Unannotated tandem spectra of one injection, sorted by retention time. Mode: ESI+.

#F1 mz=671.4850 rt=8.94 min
small (0-5%): 264.128,335.144,335.216,337.271,359.257,391.245,449.249,473.320,541.353
medium (5-30%): 207.099,263.125,544.366,545.369
large (30-100%): 543.365

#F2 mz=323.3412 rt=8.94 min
small (0-5%): 243.107
medium (5-30%): 135.033,182.158,233.221,321.306
large (30-100%): 323.342

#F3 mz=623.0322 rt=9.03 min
medium (5-30%): 331.953,351.961,393.969,413.977,415.971,455.986,457.982,475.993,541.009,620.706
large (30-100%): 477.988,540.005,558.016,623.032

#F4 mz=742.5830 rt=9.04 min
medium (5-30%): 167.057,225.043,259.241,263.255,277.271,280.264,286.274,294.277,544.515,562.525
large (30-100%): 184.071,262.253,276.269,299.061

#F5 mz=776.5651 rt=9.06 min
small (0-5%): 184.073,346.271,355.065,496.320,758.554
large (30-100%): 776.563

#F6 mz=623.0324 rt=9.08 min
medium (5-30%): 289.943,331.954,351.959,393.971,413.978,415.972,455.986,475.992,541.011,558.016,620.704
large (30-100%): 477.990,540.006,623.032

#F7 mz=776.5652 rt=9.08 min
small (0-5%): 185.081,299.066,328.256,346.277,355.074,359.025,433.304,496.322,524.319,596.495,614.498,615.534
medium (5-30%): 184.073
large (30-100%): 776.565

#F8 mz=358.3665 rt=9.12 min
small (0-5%): 142.159,198.222,240.272,286.339,341.314,355.378,356.300
medium (5-30%): 283.318,285.332,355.410,356.416
large (30-100%): 282.316,284.329

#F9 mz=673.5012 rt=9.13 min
medium (5-30%): 184.071,207.098,223.130,307.149,337.276,391.249,418.270,431.278,545.383,655.487,671.493,673.496
large (30-100%): 543.364,544.367

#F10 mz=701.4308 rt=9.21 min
small (0-5%): 109.103,133.100,243.209,275.113,276.113,459.301,495.265,563.502,568.326,601.522,697.532,698.526,699.534
large (30-100%): 701.431

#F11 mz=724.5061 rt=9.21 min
medium (5-30%): 439.208,551.335
large (30-100%): 206.191,495.268,511.260,512.263,549.317,567.325,605.377,623.388,624.388,661.439,662.449,679.450

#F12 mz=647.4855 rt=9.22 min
small (0-5%): 305.150,490.350
medium (5-30%): 190.117,207.101,263.123,286.147,304.155,313.275,322.166,520.369,521.363,559.398,645.500
large (30-100%): 519.363

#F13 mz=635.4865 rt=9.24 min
small (0-5%): 165.093,351.336,588.562,633.426,633.499,633.555
medium (5-30%): 187.055,325.322,326.385,339.287,353.226,371.240,632.490
large (30-100%): 635.486

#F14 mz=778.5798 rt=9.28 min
small (0-5%): 184.073,219.171,496.320,695.516,706.647,707.623,774.615,775.527,775.598,775.633,776.529,776.579,776.620
large (30-100%): 778.579

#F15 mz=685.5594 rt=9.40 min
small (0-5%): 283.280,318.302,547.481,630.618,648.626,667.646,668.652,683.530
medium (5-30%): 264.266,265.251,282.279,300.287,666.643
large (30-100%): 685.560

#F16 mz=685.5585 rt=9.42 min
small (0-5%): 252.267,301.291,318.299,384.381,649.624,667.639
medium (5-30%): 264.267,265.251,283.281,300.291,666.635,683.542
large (30-100%): 282.278,685.554

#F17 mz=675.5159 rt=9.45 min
medium (5-30%): 184.069,207.098,211.058,223.130,321.170,322.175,337.237,420.279,433.287,533.382,575.512,675.516
large (30-100%): 545.378,546.384

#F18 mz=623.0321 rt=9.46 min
medium (5-30%): 331.954,351.959,393.970,413.978,415.973,455.985,475.995,541.008,621.507
large (30-100%): 477.988,540.004,558.017,620.706,623.032

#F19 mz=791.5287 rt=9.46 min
small (0-5%): 173.116,175.128,184.071,255.047,313.270,512.285,513.296,760.611,789.526
medium (5-30%): 511.285,535.288,536.288,615.494
large (30-100%): 791.525

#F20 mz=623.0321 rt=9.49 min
medium (5-30%): 331.952,351.960,393.970,413.977,415.971,455.987,475.993,541.007,558.016,621.505
large (30-100%): 477.988,540.006,620.705,623.032

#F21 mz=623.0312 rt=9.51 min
medium (5-30%): 331.953,351.959,393.967,413.978,415.972,455.987,475.992,541.006,558.018,621.511
large (30-100%): 477.988,540.005,620.705,623.031

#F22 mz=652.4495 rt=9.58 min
small (0-5%): 327.074,384.140,553.330
medium (5-30%): 383.140,440.205,496.267,497.271,552.336,607.391,608.397,649.737
large (30-100%): 439.206,495.266,551.327

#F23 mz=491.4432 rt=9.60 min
small (0-5%): 107.057,107.083,109.104,151.078,238.215,315.256,336.806,488.357,489.310,489.361
medium (5-30%): 123.085,194.194,489.429
large (30-100%): 491.443

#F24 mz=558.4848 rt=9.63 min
small (0-5%): 117.062,201.174,249.151,275.169,279.233,354.423
medium (5-30%): 109.101,219.177,491.442,492.441,554.490,555.482,556.480
large (30-100%): 558.483

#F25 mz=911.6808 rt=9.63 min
small (0-5%): 115.079,163.152,232.111,255.212,308.268,312.035,358.074,491.412,523.369,543.374,731.428,891.687
medium (5-30%): 307.262
large (30-100%): 911.682

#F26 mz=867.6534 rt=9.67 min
small (0-5%): 133.087,145.100,177.121,243.161,271.128,307.264,308.269,477.283,533.257,592.277,593.278,864.710,865.730
large (30-100%): 867.656

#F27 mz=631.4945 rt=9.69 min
small (0-5%): 324.206,353.352,362.188,476.316,532.383,588.444
medium (5-30%): 418.249,419.251,475.315,531.376,587.442
large (30-100%): 474.311,530.375,586.437

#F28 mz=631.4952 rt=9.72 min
small (0-5%): 629.557
medium (5-30%): 308.293,325.320,336.324,362.190,418.249,419.253,531.375,587.439,589.552
large (30-100%): 474.311,475.315,530.372,586.437

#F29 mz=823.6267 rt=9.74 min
small (0-5%): 177.161,203.067,225.010,260.168,283.227,307.263,308.265,309.269,328.207,349.179,383.225,415.051,739.504
large (30-100%): 823.627

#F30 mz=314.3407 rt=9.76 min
small (0-5%): 156.175,175.058,184.203,186.054,198.219,227.258,254.281,268.298,312.351
medium (5-30%): 226.255,244.261,283.315,314.337
large (30-100%): 282.315

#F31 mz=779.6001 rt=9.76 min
small (0-5%): 307.264,308.265,637.479,777.548
medium (5-30%): 184.073
large (30-100%): 779.600

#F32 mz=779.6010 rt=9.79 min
small (0-5%): 207.993,267.076,285.103,307.262,308.268,433.310,775.667,776.547,777.487,777.553
medium (5-30%): 184.074
large (30-100%): 779.602

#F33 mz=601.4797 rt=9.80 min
small (0-5%): 118.088,282.280,297.234,317.212,319.219,324.316,349.309,350.025,360.182,367.353,597.505
medium (5-30%): 598.510,599.515
large (30-100%): 601.479

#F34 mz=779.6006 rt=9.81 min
small (0-5%): 177.089,207.994,249.075,776.518
medium (5-30%): 185.074,260.156,267.085,269.241,285.103,433.312,713.551,777.547
large (30-100%): 184.074,779.602

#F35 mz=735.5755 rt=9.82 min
small (0-5%): 236.150,307.265,308.266,456.367,474.378,475.377,480.365,496.369,498.377,567.324
large (30-100%): 735.575

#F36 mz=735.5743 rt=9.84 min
small (0-5%): 236.149,307.264,308.267,377.321,456.366,474.378,475.380,480.367,496.359,498.380
large (30-100%): 735.573

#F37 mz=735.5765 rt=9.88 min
small (0-5%): 378.314,393.304,499.378,693.440
medium (5-30%): 234.221,377.318,456.381,475.377,480.375,496.363,498.377
large (30-100%): 236.149,474.379,735.581

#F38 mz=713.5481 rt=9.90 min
small (0-5%): 121.100,241.065,435.311,695.550
medium (5-30%): 307.263
large (30-100%): 433.305,434.312,713.544

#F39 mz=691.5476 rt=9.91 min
small (0-5%): 308.264
large (30-100%): 691.547

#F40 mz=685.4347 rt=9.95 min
small (0-5%): 308.264,417.307,423.208,517.285,573.312,616.454,618.533,683.548
medium (5-30%): 307.260,617.528,629.372,630.375
large (30-100%): 616.528,685.436

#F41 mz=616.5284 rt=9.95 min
small (0-5%): 119.092,123.034,124.088,126.068,282.252,301.216,323.194,382.387,383.406,410.404,442.412,613.556
medium (5-30%): 281.247
large (30-100%): 616.527

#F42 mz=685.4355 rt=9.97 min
small (0-5%): 193.125,308.259,423.207,424.203,465.434,573.312,577.378,630.383,631.389,683.433
medium (5-30%): 307.258,616.527,629.374
large (30-100%): 685.435

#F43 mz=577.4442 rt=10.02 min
medium (5-30%): 185.080,268.299,296.329,301.207,301.325,316.228,323.194,365.264,433.332,575.374,575.529
large (30-100%): 300.322,314.206,575.414

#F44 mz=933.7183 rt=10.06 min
medium (5-30%): 247.131,317.214,335.221,485.352,621.482,653.491,654.478,680.495,764.592,916.720
large (30-100%): 845.633,846.636,915.707,933.719

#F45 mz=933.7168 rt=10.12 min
medium (5-30%): 693.519,803.610,805.623,847.633,917.704
large (30-100%): 335.221,653.477,680.495,804.626,845.623,846.628,915.703,916.712,933.714

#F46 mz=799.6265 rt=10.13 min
small (0-5%): 121.103,195.175,251.119,262.258,264.252,269.192,279.232,283.257,284.263,351.211,408.314,683.056,797.702
large (30-100%): 799.628

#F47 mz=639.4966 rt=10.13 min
medium (5-30%): 111.089,181.079,243.208,245.230,307.257,337.266,339.282,351.334,356.386,388.264,636.520,636.699,637.557
large (30-100%): 639.492

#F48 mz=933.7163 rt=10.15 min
medium (5-30%): 317.204,335.215,565.383,653.465,680.501,693.507,803.614,915.702,916.716
large (30-100%): 804.621,805.623,821.620,845.628,846.636

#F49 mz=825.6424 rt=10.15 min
small (0-5%): 97.067,101.069,229.054,309.275,310.286,480.330,533.318,547.406,575.775,640.491,697.476,756.458,821.691
large (30-100%): 825.645

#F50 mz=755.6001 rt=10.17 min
small (0-5%): 124.113,184.073,236.112,236.152,283.262,284.264,285.268,312.292,384.354,496.364,639.499,753.560
medium (5-30%): 311.294
large (30-100%): 755.600

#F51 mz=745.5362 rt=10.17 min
small (0-5%): 247.131,317.208,435.309,506.331,727.526,728.527
medium (5-30%): 335.219,492.320,505.325,658.451,745.539
large (30-100%): 433.306,434.308,657.445

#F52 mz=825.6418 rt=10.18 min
small (0-5%): 161.075,163.149,177.124,287.189,310.276,319.262,467.254,471.359,480.310,567.449,589.514,782.450
medium (5-30%): 309.276
large (30-100%): 825.646

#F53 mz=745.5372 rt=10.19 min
medium (5-30%): 335.217,435.316,491.318,492.319,493.324,505.325,506.327,615.436,617.453,657.452,745.535
large (30-100%): 433.307,434.313,616.442

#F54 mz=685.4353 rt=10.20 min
small (0-5%): 614.484
large (30-100%): 685.435

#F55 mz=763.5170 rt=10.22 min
small (0-5%): 97.080,98.074,164.009,236.150,495.256,498.384
medium (5-30%): 102.077,102.129
large (30-100%): 101.073

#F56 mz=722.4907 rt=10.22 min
small (0-5%): 553.331,609.398,686.440
medium (5-30%): 439.202,496.268,552.331,607.389,608.395,663.453,664.457
large (30-100%): 495.264,551.328,685.435

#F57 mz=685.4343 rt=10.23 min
large (30-100%): 685.434

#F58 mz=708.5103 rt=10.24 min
small (0-5%): 383.135,665.459
medium (5-30%): 283.261,439.200,496.264,553.331,609.396,664.460
large (30-100%): 495.263,551.326,552.329,607.389,608.393,663.453

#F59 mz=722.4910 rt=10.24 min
small (0-5%): 440.206,497.273,553.332,686.438
medium (5-30%): 439.203,496.267,552.329,608.389,663.448,664.454
large (30-100%): 495.263,551.325,607.389,685.432

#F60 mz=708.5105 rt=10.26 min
medium (5-30%): 283.260,439.204,440.204,497.271,553.336,609.395,664.454
large (30-100%): 495.264,496.268,551.327,552.330,607.388,608.391,663.451

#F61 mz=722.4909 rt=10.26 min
small (0-5%): 497.268,553.330,686.439
medium (5-30%): 439.201,496.265,552.329,607.387,608.392,663.453,664.453
large (30-100%): 495.263,551.326,685.433

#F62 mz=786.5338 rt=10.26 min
small (0-5%): 439.203,553.333
medium (5-30%): 122.096,123.093,125.084,495.267,496.268,551.326,552.322,607.392,608.393,663.452,664.454
large (30-100%): 124.088

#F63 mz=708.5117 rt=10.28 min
medium (5-30%): 283.262,439.202,440.207,553.336,608.395,609.402,664.456,665.459
large (30-100%): 495.266,496.268,551.329,552.333,607.390,663.453

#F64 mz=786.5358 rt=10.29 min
small (0-5%): 496.269,664.452
medium (5-30%): 123.092,125.086,495.263,551.325,552.333,607.386,608.391,663.452
large (30-100%): 124.088

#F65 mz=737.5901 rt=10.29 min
small (0-5%): 236.148,309.280,311.287,456.361,474.376,475.377,498.381,499.379,551.330,599.495,600.509,734.593,735.611
large (30-100%): 737.588

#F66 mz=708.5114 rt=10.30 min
small (0-5%): 440.207
medium (5-30%): 439.201,496.267,497.270,553.333,609.399,664.456,665.458
large (30-100%): 495.265,551.327,552.330,607.390,608.394,663.452

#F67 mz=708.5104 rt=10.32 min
small (0-5%): 665.456
medium (5-30%): 439.202,440.205,496.269,497.273,552.332,553.333,608.394,609.395,664.454
large (30-100%): 495.266,551.328,607.390,663.450

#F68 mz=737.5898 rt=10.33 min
small (0-5%): 237.153,456.365,475.383,476.381,480.375,496.358,599.498,600.508,734.596
medium (5-30%): 236.151,474.376,498.380,735.592
large (30-100%): 737.592

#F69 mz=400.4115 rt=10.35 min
small (0-5%): 116.108,282.277,296.289,300.322,310.211,352.351
medium (5-30%): 156.173,283.317,284.332,296.339,345.347,397.418
large (30-100%): 282.315,344.352

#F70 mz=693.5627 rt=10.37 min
small (0-5%): 120.965,239.235,283.262,284.265,309.294,310.275,575.505,576.459,576.506,597.480,598.492
large (30-100%): 693.564

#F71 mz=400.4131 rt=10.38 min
small (0-5%): 199.228
medium (5-30%): 133.978,167.995,283.272,283.318,284.328,300.327,312.296,314.343,340.389,344.349,345.354,346.358
large (30-100%): 282.312

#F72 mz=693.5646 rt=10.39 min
small (0-5%): 109.100,309.281,310.279,559.519,575.500,576.513,597.486,598.488,627.490
large (30-100%): 693.565

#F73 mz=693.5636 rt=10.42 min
small (0-5%): 120.968,309.280,310.274,559.513,560.526,575.504,576.501,597.488,598.491
large (30-100%): 693.564

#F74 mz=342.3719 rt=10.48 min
small (0-5%): 142.160,240.262,298.342,311.346,342.369
medium (5-30%): 128.147,255.287,256.294,273.296,282.314,310.346
large (30-100%): 254.284,272.295,340.393

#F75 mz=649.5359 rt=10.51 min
small (0-5%): 646.720,647.732
large (30-100%): 649.536

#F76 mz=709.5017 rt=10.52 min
medium (5-30%): 236.150,439.202,440.197,496.264,552.332,553.341,608.387,664.453
large (30-100%): 495.267,551.326,607.387,641.510,642.510,663.455

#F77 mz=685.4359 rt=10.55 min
small (0-5%): 220.149,263.235,337.270,338.288,359.246,383.387,390.306,499.269,505.331,683.540
medium (5-30%): 617.505
large (30-100%): 615.496,616.497,685.433

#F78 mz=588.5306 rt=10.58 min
small (0-5%): 176.849,208.202,236.152,265.106,284.321,310.331,322.347,340.391,369.177,570.555,585.312,585.614,586.500
large (30-100%): 588.529

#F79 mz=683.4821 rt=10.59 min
small (0-5%): 133.105,341.159,352.369,496.277
medium (5-30%): 175.061,286.181,313.272,364.284,439.212,607.403,608.388,681.567
large (30-100%): 615.491,616.498

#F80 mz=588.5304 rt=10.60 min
small (0-5%): 157.101,165.093,178.116,214.070,219.141,235.237,309.288,340.396,393.958,544.493,558.026
medium (5-30%): 284.329
large (30-100%): 588.531

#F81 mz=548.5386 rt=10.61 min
small (0-5%): 236.229,340.354,356.383
medium (5-30%): 196.206,209.210,226.215
large (30-100%): 208.205

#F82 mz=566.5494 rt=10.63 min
small (0-5%): 194.190,227.220,236.236,264.265,282.281,310.306,340.354
medium (5-30%): 196.204,209.210,226.216
large (30-100%): 208.205,564.641

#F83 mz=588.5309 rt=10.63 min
small (0-5%): 191.171,200.115,206.188,270.320,284.329,333.166,333.189,338.364,340.411,491.437,515.405,558.018,586.370
large (30-100%): 588.533

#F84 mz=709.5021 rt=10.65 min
medium (5-30%): 285.191,300.324,359.256,381.323,496.264,551.331,607.384,608.391,643.517,663.446,707.509
large (30-100%): 495.260,641.512,642.517

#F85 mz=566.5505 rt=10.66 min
small (0-5%): 180.176,194.195,284.296,299.307,311.308,327.332,340.400
medium (5-30%): 196.204,209.208,226.215,282.282,310.313
large (30-100%): 208.206,564.643

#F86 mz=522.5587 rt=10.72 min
small (0-5%): 240.241,267.272,270.278,286.311,328.357,352.351,354.372,357.385,370.367,370.399,520.547
medium (5-30%): 239.241,356.390
large (30-100%): 522.560

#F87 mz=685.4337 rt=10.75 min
small (0-5%): 95.087,263.201,367.285
medium (5-30%): 141.063,164.053,262.254,323.135,359.036,505.341,615.502,616.551,682.546,683.554
large (30-100%): 685.438

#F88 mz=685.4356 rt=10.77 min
small (0-5%): 98.061,215.174,265.158,276.160,313.155,374.265,508.398,616.541,620.503,645.495,683.622
medium (5-30%): 323.133,505.338
large (30-100%): 685.434

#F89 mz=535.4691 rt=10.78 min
small (0-5%): 208.216,254.243,262.260,281.295,285.142,301.331,368.420,408.789
medium (5-30%): 282.316,283.283,299.301
large (30-100%): 282.278,300.326,535.466

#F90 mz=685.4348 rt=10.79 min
small (0-5%): 160.132,164.027,167.050,243.144,368.390,413.247,505.253,508.423,509.226
medium (5-30%): 107.087,269.221,323.137,505.335
large (30-100%): 685.430

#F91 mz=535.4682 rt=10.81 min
small (0-5%): 95.087,141.128,158.155,205.134,281.261,283.285,356.385,490.287,520.570
medium (5-30%): 281.297,282.279,299.301,300.327
large (30-100%): 535.469

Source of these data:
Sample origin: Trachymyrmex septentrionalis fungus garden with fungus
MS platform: maXis
Study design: Fungus gardens of the ant Trachymyrmex septentrionalis colonized with the fungal strain JKS1884 were deconstructed into many sub-samples and extracted for metabolomics. The design maps chemistry across fungus garden pieces, with ants, blanks and standards as controls.
Method: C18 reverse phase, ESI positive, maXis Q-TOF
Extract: dichloromethane-methanol 2:1
Strain: JKS1884
Material: fungus garden
Title: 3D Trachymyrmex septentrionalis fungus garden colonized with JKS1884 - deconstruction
